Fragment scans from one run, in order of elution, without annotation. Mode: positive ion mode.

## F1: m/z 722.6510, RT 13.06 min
89.061 (37), 95.087 (2), 133.088 (26), 176.995 (3), 177.115 (6), 283.178 (2), 327.208 (27), 347.298 (5), 348.302 (5), 387.197 (2), 397.221 (3), 397.283 (98), 398.223 (4), 398.286 (100), 401.216 (6), 413.215 (20), 415.231 (90), 549.498 (9), 666.904 (2)

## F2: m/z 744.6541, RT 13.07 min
83.087 (10), 85.102 (12), 89.007 (7), 89.061 (3), 97.103 (12), 105.002 (100), 111.119 (7), 125.134 (3), 133.088 (3), 195.006 (18), 357.289 (6), 375.295 (3), 429.312 (21), 550.498 (2), 603.543 (2), 699.609 (17)

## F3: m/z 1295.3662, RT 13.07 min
149.045 (27), 167.056 (8), 221.086 (8), 223.064 (11), 225.043 (9), 268.979 (11), 281.053 (24), 285.011 (56), 286.013 (15), 299.063 (39), 300.064 (17), 341.020 (17), 344.977 (8), 355.071 (100), 356.071 (40), 359.030 (55), 360.030 (17), 371.103 (19), 372.105 (12), 429.092 (32), 430.093 (14), 577.667 (7)

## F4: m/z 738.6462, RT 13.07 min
85.987 (3), 87.045 (7), 89.061 (100), 95.086 (3), 133.088 (69), 165.087 (3), 176.995 (5), 177.115 (13), 195.124 (3), 221.142 (4), 239.153 (5), 277.983 (3), 283.179 (7), 311.732 (2), 327.207 (4), 371.235 (53), 415.231 (64), 429.208 (7), 431.206 (9), 549.498 (10), 598.131 (3), 667.434 (3)

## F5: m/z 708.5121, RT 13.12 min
383.149 (9), 439.212 (36), 495.150 (3), 495.189 (4), 495.275 (100), 551.340 (59), 607.404 (47), 663.467 (39), 708.513 (3)

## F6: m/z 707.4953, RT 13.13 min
89.061 (2), 327.085 (2), 383.149 (6), 384.152 (5), 439.212 (18), 440.215 (24), 495.275 (45), 496.191 (2), 496.279 (74), 550.503 (5), 551.340 (22), 552.343 (48), 607.403 (10), 608.407 (41), 663.465 (4), 664.470 (34), 707.505 (100)

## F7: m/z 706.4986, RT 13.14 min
383.149 (10), 439.212 (37), 495.150 (3), 495.189 (4), 495.275 (100), 549.499 (5), 551.340 (53), 607.403 (39), 663.467 (31)

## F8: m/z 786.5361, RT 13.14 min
124.087 (100), 383.143 (5), 439.205 (16), 495.268 (45), 551.331 (26), 607.394 (23), 663.456 (20)

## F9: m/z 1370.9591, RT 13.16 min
327.077 (3), 383.141 (7), 384.143 (3), 439.203 (28), 440.206 (13), 495.265 (100), 496.268 (53), 551.327 (66), 552.331 (44), 607.390 (60), 608.393 (46), 663.452 (84), 664.456 (82), 708.510 (15), 709.513 (15)

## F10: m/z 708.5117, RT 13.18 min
383.149 (9), 439.212 (35), 495.150 (3), 495.189 (4), 495.275 (100), 551.340 (61), 607.403 (49), 663.466 (41), 708.514 (3)

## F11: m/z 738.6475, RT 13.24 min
87.045 (6), 89.061 (100), 95.087 (3), 117.092 (3), 133.088 (65), 176.993 (3), 177.115 (14), 221.141 (2), 239.150 (4), 283.179 (4), 327.205 (4), 371.235 (54), 415.231 (45), 429.207 (7), 431.206 (6), 514.077 (2), 549.499 (10), 551.511 (4), 667.437 (3), 738.658 (13)

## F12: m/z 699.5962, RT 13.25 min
83.087 (7), 85.102 (11), 89.007 (6), 97.103 (10), 105.002 (100), 111.118 (5), 357.290 (3), 429.312 (14), 699.602 (5)

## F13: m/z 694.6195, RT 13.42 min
87.044 (5), 89.059 (100), 133.085 (71), 151.096 (2), 177.112 (13), 221.138 (3), 239.149 (6), 283.175 (6), 327.201 (73), 694.619 (10)

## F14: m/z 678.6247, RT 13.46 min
81.008 (3), 87.044 (3), 89.059 (100), 117.091 (4), 125.029 (3), 133.086 (65), 151.097 (3), 156.901 (3), 177.112 (8), 195.122 (8), 197.190 (4), 239.149 (6), 283.176 (91)

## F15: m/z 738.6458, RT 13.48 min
83.086 (3), 85.102 (3), 87.045 (6), 89.061 (100), 92.113 (3), 117.092 (4), 133.088 (60), 176.995 (5), 177.115 (10), 283.179 (7), 309.283 (3), 327.206 (9), 371.235 (41), 415.231 (57), 429.206 (8), 431.201 (6), 549.498 (14), 551.516 (4), 569.462 (3), 667.437 (3)

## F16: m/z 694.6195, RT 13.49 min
87.044 (4), 89.059 (100), 133.086 (73), 177.112 (12), 195.123 (3), 221.139 (3), 239.149 (5), 283.176 (6), 327.201 (66), 694.618 (10)

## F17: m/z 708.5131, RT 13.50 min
81.071 (3), 87.045 (2), 89.061 (24), 95.087 (4), 109.103 (3), 117.092 (2), 133.088 (14), 177.114 (3), 327.208 (12), 383.149 (7), 401.215 (3), 439.212 (35), 451.269 (2), 452.280 (6), 490.368 (4), 495.275 (100), 536.411 (4), 551.339 (55), 551.514 (15), 607.403 (43), 663.466 (32), 708.514 (78)

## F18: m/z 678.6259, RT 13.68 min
87.044 (4), 89.059 (100), 117.090 (3), 133.086 (66), 151.096 (2), 177.112 (12), 195.122 (6), 239.149 (7), 283.175 (92), 678.623 (10)

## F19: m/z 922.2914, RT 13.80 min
149.044 (17), 223.063 (16), 225.043 (13), 268.979 (15), 281.051 (20), 282.053 (7), 285.010 (46), 286.010 (18), 299.062 (43), 300.063 (18), 341.018 (17), 342.018 (10), 355.070 (100), 356.070 (66), 359.028 (49), 360.029 (29), 371.102 (28), 372.102 (19), 429.089 (22), 430.090 (22), 445.121 (8), 446.121 (7)

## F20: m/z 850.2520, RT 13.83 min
91.057 (7), 149.045 (12), 167.056 (4), 221.085 (4), 223.064 (18), 225.043 (9), 227.023 (4), 239.096 (3), 268.979 (11), 281.052 (17), 285.010 (37), 297.082 (4), 299.062 (35), 341.019 (15), 344.977 (3), 355.070 (100), 359.029 (40), 371.102 (26), 373.082 (4), 415.037 (3), 429.090 (23), 445.121 (7)

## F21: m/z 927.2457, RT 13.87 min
149.045 (3), 285.010 (6), 286.011 (4), 287.008 (7), 288.008 (4), 299.062 (5), 300.063 (4), 301.060 (7), 355.070 (9), 356.071 (12), 357.068 (20), 358.068 (12), 359.027 (4), 359.067 (6), 360.029 (4), 361.027 (8), 362.028 (6), 373.101 (4), 374.100 (4), 431.088 (5), 432.088 (5), 927.246 (100)

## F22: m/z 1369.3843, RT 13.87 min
149.045 (20), 167.056 (8), 225.044 (17), 268.980 (20), 281.052 (25), 285.012 (41), 299.063 (46), 300.064 (15), 341.020 (19), 344.975 (9), 355.072 (100), 356.071 (42), 357.070 (18), 359.030 (55), 360.029 (23), 361.030 (18), 371.103 (22), 372.104 (10), 429.091 (27), 430.091 (16), 431.088 (9), 560.944 (7)

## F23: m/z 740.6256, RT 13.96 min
87.045 (17), 89.061 (100), 95.087 (15), 101.061 (12), 109.103 (7), 113.134 (8), 117.093 (7), 131.073 (8), 133.088 (74), 149.083 (7), 151.151 (11), 177.115 (12), 195.126 (5), 221.143 (13), 239.153 (23), 245.216 (8), 351.281 (11), 425.320 (8), 499.357 (10), 537.448 (5), 611.485 (13), 723.612 (6)

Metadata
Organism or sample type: Burkholderia
Acquired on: Orbitrap ID-X
Preparation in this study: Culture extracts made by butanol extraction, XAD resin adsorption or methanol pellet extraction; non-targeted LC-MS/MS on an Orbitrap ID-X.
Study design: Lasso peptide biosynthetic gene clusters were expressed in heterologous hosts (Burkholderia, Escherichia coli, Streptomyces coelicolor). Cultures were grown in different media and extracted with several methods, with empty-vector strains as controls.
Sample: method: Orbitrap ID-X LC-MS/MS; medium: 2S4G; extract: butanol
Study: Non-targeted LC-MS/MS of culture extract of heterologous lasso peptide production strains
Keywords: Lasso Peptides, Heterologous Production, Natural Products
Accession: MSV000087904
